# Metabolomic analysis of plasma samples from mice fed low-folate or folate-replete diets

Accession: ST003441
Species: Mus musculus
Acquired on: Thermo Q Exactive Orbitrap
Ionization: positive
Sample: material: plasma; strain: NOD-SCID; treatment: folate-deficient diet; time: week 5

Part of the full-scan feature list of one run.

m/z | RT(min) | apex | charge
231.134 | 3.93 | 4.3e5 | -
876.799 | 3.93 | 2.9e5 | -
199.169 | 3.93 | 1.7e5 | -
251.000 | 3.93 | 1.0e5 | -
250.988 | 3.95 | 1.4e5 | -
401.247 | 3.95 | 1.1e5 | -
394.189 | 3.95 | 9.6e4 | -
815.694 | 3.95 | 9.3e4 | -
212.128 | 3.95 | 8.8e4 | -
84.285 | 3.97 | 1.1e6 | -
896.768 | 3.97 | 1.7e5 | -
188.071 | 3.97 | 1.6e5 | -
195.069 | 3.97 | 1.4e5 | -
282.010 | 3.97 | 1.4e5 | -
146.081 | 3.97 | 1.4e5 | -
840.733 | 3.97 | 1.4e5 | -
207.085 | 3.97 | 1.3e5 | -
87.287 | 3.97 | 1.1e5 | -
163.097 | 3.97 | 1.0e5 | -
92.732 | 3.97 | 1.0e5 | -
166.144 | 3.97 | 8.8e4 | -
137.046 | 3.99 | 1.1e6 | -
168.069 | 3.99 | 5.5e5 | -
874.784 | 3.99 | 2.7e5 | -
143.154 | 3.99 | 1.0e5 | -
211.169 | 3.99 | 9.8e4 | -
253.093 | 4.01 | 3.9e5 | -
212.087 | 4.01 | 3.1e5 | -
156.102 | 4.01 | 2.3e5 | -
120.066 | 4.01 | 1.7e5 | -
276.180 | 4.01 | 1.3e5 | -
92.639 | 4.01 | 1.0e5 | -
206.081 | 4.02 | 1.1e6 | -
169.061 | 4.02 | 7.4e5 | -
84.508 | 4.02 | 3.1e5 | -
151.087 | 4.02 | 1.5e5 | -
254.102 | 4.02 | 1.2e5 | -
141.066 | 4.02 | 9.1e4 | -
167.034 | 4.02 | 8.8e4 | -
877.802 | 4.04 | 1.8e5 | -
702.561 | 4.04 | 1.7e5 | -
160.076 | 4.04 | 1.4e5 | -
170.081 | 4.04 | 9.1e4 | -
208.097 | 4.04 | 8.9e4 | -
175.087 | 4.06 | 1.2e5 | -
277.199 | 4.06 | 1.1e5 | -
297.160 | 4.06 | 1.0e5 | -
897.772 | 4.06 | 9.8e4 | -
383.217 | 4.08 | 7.8e5 | -
178.086 | 4.08 | 4.3e5 | -
257.981 | 4.08 | 3.6e5 | -
257.149 | 4.08 | 3.5e5 | -
313.176 | 4.08 | 3.5e5 | -
934.460 | 4.08 | 1.2e5 | -
899.787 | 4.08 | 1.2e5 | -
901.803 | 4.08 | 1.1e5 | -
318.939 | 4.08 | 1.1e5 | -
770.566 | 4.08 | 1.1e5 | -
128.107 | 4.08 | 1.1e5 | -
174.113 | 4.08 | 9.8e4 | -
224.092 | 4.10 | 9.8e5 | 1
136.076 | 4.10 | 8.2e5 | -
135.064 | 4.10 | 5.9e5 | -
135.096 | 4.10 | 3.0e5 | -
74.060 | 4.10 | 2.4e5 | -
370.355 | 4.10 | 2.1e5 | -
125.082 | 4.10 | 2.0e5 | -
875.787 | 4.10 | 2.0e5 | -
84.620 | 4.10 | 1.5e5 | -
165.055 | 4.10 | 1.4e5 | -
873.771 | 4.10 | 1.3e5 | -
785.647 | 4.10 | 1.1e5 | -
273.955 | 4.10 | 9.5e4 | -
180.102 | 4.12 | 1.5e5 | -
257.113 | 4.14 | 3.4e5 | -
262.201 | 4.16 | 2.9e5 | -
758.639 | 4.16 | 1.4e5 | -
89.729 | 4.16 | 1.2e5 | -
246.074 | 4.16 | 9.3e4 | -
212.085 | 4.18 | 3.6e5 | -
261.144 | 4.18 | 3.0e5 | -
90.066 | 4.18 | 2.3e5 | -
758.496 | 4.18 | 1.3e5 | -
218.082 | 4.18 | 1.3e5 | -
848.767 | 4.18 | 1.1e5 | -
137.079 | 4.18 | 9.7e4 | -
197.129 | 4.20 | 6.6e5 | -
255.134 | 4.20 | 1.8e5 | -
99.055 | 4.20 | 1.7e5 | -
290.135 | 4.20 | 1.4e5 | -
841.068 | 4.20 | 1.4e5 | -
243.149 | 4.20 | 9.0e4 | -
182.081 | 4.22 | 4.4e5 | -
112.051 | 4.22 | 4.0e5 | -
190.108 | 4.22 | 2.2e5 | -
900.798 | 4.22 | 1.7e5 | -
81.045 | 4.22 | 1.3e5 | -
127.050 | 4.22 | 9.0e4 | -
172.097 | 4.24 | 6.7e5 | -
84.508 | 4.24 | 3.0e5 | -
163.098 | 4.24 | 1.2e5 | -
90.177 | 4.24 | 1.2e5 | -
744.588 | 4.24 | 1.0e5 | -
206.140 | 4.24 | 9.0e4 | -
156.077 | 4.24 | 9.0e4 | -
258.108 | 4.26 | 1.6e5 | -
243.134 | 4.26 | 1.5e5 | -
173.117 | 4.26 | 1.1e5 | -
151.098 | 4.28 | 3.8e5 | -
135.097 | 4.28 | 2.5e5 | -
137.082 | 4.28 | 2.0e5 | -
87.175 | 4.28 | 1.9e5 | -
136.087 | 4.28 | 1.7e5 | -
173.137 | 4.28 | 1.2e5 | -
142.098 | 4.28 | 9.8e4 | -
84.044 | 4.30 | 1.1e6 | -
162.076 | 4.30 | 9.9e5 | 1
212.015 | 4.30 | 1.5e5 | -
109.076 | 4.30 | 1.4e5 | -
139.087 | 4.30 | 9.4e4 | -
225.123 | 4.30 | 9.4e4 | -
98.071 | 4.32 | 6.2e5 | -
122.071 | 4.32 | 3.1e5 | -
815.694 | 4.32 | 1.4e5 | -
146.118 | 4.32 | 1.1e5 | -
140.071 | 4.32 | 9.4e4 | -
227.103 | 4.34 | 1.7e5 | -
188.092 | 4.34 | 1.7e5 | -
840.398 | 4.34 | 1.4e5 | -
167.118 | 4.34 | 1.2e5 | -
92.639 | 4.34 | 1.2e5 | -
92.082 | 4.34 | 1.1e5 | -
161.096 | 4.34 | 1.1e5 | -
212.110 | 4.34 | 1.0e5 | -
180.077 | 4.34 | 1.0e5 | -
212.104 | 4.36 | 3.7e5 | -
192.102 | 4.36 | 2.2e5 | -
873.772 | 4.36 | 9.3e4 | -
167.107 | 4.36 | 9.2e4 | -
98.060 | 4.36 | 8.8e4 | -
126.066 | 4.38 | 1.1e6 | -
172.133 | 4.38 | 9.2e5 | -
217.118 | 4.38 | 6.1e5 | -
176.084 | 4.38 | 5.0e5 | -
160.097 | 4.38 | 3.0e5 | -
176.153 | 4.38 | 2.2e5 | -
136.062 | 4.38 | 1.9e5 | -
176.038 | 4.38 | 1.8e5 | -
89.729 | 4.38 | 1.2e5 | -
92.732 | 4.38 | 9.9e4 | -
115.058 | 4.40 | 4.0e5 | -
168.138 | 4.40 | 2.7e5 | -
199.108 | 4.40 | 1.3e5 | -
836.746 | 4.40 | 1.0e5 | -
174.076 | 4.40 | 9.9e4 | -
843.070 | 4.42 | 1.8e5 | -
175.108 | 4.42 | 9.3e4 | -
166.098 | 4.44 | 7.5e5 | -
110.071 | 4.44 | 2.6e5 | -
97.076 | 4.44 | 2.5e5 | -
128.082 | 4.44 | 2.3e5 | -
176.081 | 4.44 | 2.0e5 | -
84.056 | 4.44 | 1.6e5 | -
172.153 | 4.44 | 1.6e5 | -
84.620 | 4.44 | 1.4e5 | -
189.123 | 4.44 | 1.1e5 | -
154.044 | 4.44 | 9.7e4 | -
271.092 | 4.46 | 2.1e5 | -
208.108 | 4.46 | 1.4e5 | -
96.044 | 4.46 | 1.4e5 | -
829.553 | 4.46 | 1.1e5 | -
132.066 | 4.48 | 1.8e5 | -
112.076 | 4.48 | 1.5e5 | -
242.113 | 4.48 | 1.1e5 | -
97.040 | 4.48 | 1.0e5 | -
119.086 | 4.48 | 9.0e4 | -
176.032 | 4.50 | 2.4e5 | -
195.113 | 4.50 | 1.3e5 | -
89.729 | 4.50 | 1.2e5 | -
131.047 | 4.50 | 9.5e4 | -
115.087 | 4.52 | 2.8e5 | -
204.160 | 4.52 | 1.2e5 | -
152.057 | 4.52 | 1.0e5 | -
745.558 | 4.52 | 9.5e4 | -
164.092 | 4.54 | 1.8e5 | -
87.287 | 4.54 | 1.0e5 | -
213.160 | 4.54 | 9.0e4 | -
85.028 | 4.56 | 3.8e5 | -
324.092 | 4.56 | 1.5e5 | -
176.066 | 4.56 | 1.2e5 | -
178.099 | 4.56 | 1.1e5 | -
801.619 | 4.56 | 1.0e5 | -
888.569 | 4.56 | 9.9e4 | -
171.077 | 4.58 | 7.3e5 | -
207.124 | 4.58 | 3.6e5 | -
139.042 | 4.58 | 2.2e5 | -
176.077 | 4.58 | 1.4e5 | -
84.620 | 4.58 | 1.4e5 | -
203.092 | 4.58 | 1.3e5 | -
92.639 | 4.58 | 1.1e5 | -
